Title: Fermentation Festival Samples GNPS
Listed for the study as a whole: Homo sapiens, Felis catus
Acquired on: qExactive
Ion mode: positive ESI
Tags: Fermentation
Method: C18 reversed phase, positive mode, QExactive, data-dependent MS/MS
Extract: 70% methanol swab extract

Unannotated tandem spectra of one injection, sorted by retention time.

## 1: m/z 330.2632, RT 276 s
strong (>30%): 107.0857 109.1014 119.0856 121.1013 123.1168 125.0961 137.0958 155.1066 173.1172 277.2157
medium (5-30%): 105.0702 111.0806 123.0803 133.1012 135.0805 135.1168 139.1117 147.1167 149.1323 151.1117 153.0905 161.1323 165.1268 175.1479 193.1219 231.2104 259.2051 295.2251

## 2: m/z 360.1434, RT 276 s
strong (>30%): 149.0596
medium (5-30%): 105.0338 133.0284 177.0545
weak (<5%): 107.0858 121.1011 125.0963 133.1009 163.0751 279.1952

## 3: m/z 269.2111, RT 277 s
strong (>30%): 107.0858 109.1013 121.1014 123.1169 135.0802 141.1273 215.1786 233.1895 251.2006
medium (5-30%): 111.0807 113.0964 119.0857 121.0647 123.0803 125.0961 133.1013 135.1165 139.0755 140.0466 149.0957 149.1324 153.0908 159.1167 165.1270 173.1318 191.1793 205.1951 223.1682

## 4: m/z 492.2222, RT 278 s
strong (>30%): 149.0232 149.0596 163.0751
medium (5-30%): 105.0337
weak (<5%): 117.0910 189.0545 193.0494 193.0856 207.0649 295.1170

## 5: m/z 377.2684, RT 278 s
strong (>30%): 107.0857 109.1015 119.0857 121.1017 123.0807 125.0959 127.1121 133.1011 145.1013 147.1168 149.0963 155.1064 159.1165 165.1273 189.1270 209.1169
medium (5-30%): 105.0705 109.0652 139.1122 149.0594 149.1330 151.1118 163.0753 163.1116 167.1069 249.1467 359.2206 377.2732

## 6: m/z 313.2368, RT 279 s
strong (>30%): 277.2158 295.2262
medium (5-30%): 105.0701 107.0856 109.1014 111.0807 119.0857 121.1013 123.0801 123.1170 125.0963 133.1011 135.1167 137.0961 139.1115 147.1167 149.0597 149.1324 151.1116 155.1063 161.1322 163.1117 165.1272 179.1425 221.1534 241.1951 259.2051 268.2633

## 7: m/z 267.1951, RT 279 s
strong (>30%): 107.0858 125.0961
medium (5-30%): 105.0702 109.0649 109.1015 111.0804 119.0858 121.1014 123.0805 123.1169 133.1010 135.1167 137.0962 141.0908 147.1167 151.0390 151.1113 161.1323 165.1275 209.1169 221.1540 221.1890 249.1484 249.1845 267.1943
weak (<5%): 139.1115 161.0960 231.1380

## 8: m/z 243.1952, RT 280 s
strong (>30%): 109.1014 123.1168 179.1791 189.1635
medium (5-30%): 105.0703 107.0859 111.0807 119.0855 121.1011 123.0808 125.0962 127.0749 131.0859 133.1010 135.1165 137.1325 147.1166 149.1326 161.1322 173.1325 197.1897 207.1742 243.1948
weak (<5%): 111.1170 115.1119 151.1119 158.9719 225.1631

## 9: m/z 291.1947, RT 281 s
strong (>30%): 291.1944
medium (5-30%): 105.0702 107.0496 107.0858 109.1015 119.0856 121.1013 123.0805 125.0961 133.1012 135.0800 137.0958 145.1009 147.0802 147.1165 149.0960 151.1118 163.1116 165.0912 171.1163 175.1113 179.1063 189.1265 193.1221 207.1376 245.1898 263.2006 273.1847

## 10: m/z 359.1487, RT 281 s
strong (>30%): 105.0338 121.0285 163.0751 179.0701
weak (<5%): 107.0493 125.0961

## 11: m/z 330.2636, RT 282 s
strong (>30%): 107.0857 109.1014 119.0856 121.1014 123.1168 125.0961 133.1011 135.1166 139.1116 147.1166 149.1324 155.1064 173.1172 277.2156
medium (5-30%): 105.0701 111.0806 123.0805 137.0960 151.1116 161.1323 165.1273 175.1478 193.1220 193.1949 211.1323 231.2103 259.2062 295.2250

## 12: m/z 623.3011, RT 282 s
strong (>30%): 435.1972 437.2139 623.2962
medium (5-30%): 125.0964 209.0781 211.0939 227.1270
weak (<5%): 121.0658 123.0809 135.0806 140.9332 145.1015 149.0960 153.0908 155.1073 163.1122 189.1111 214.9196 215.7724 249.1107 377.8417 423.1961 473.7462 605.3269 606.1733
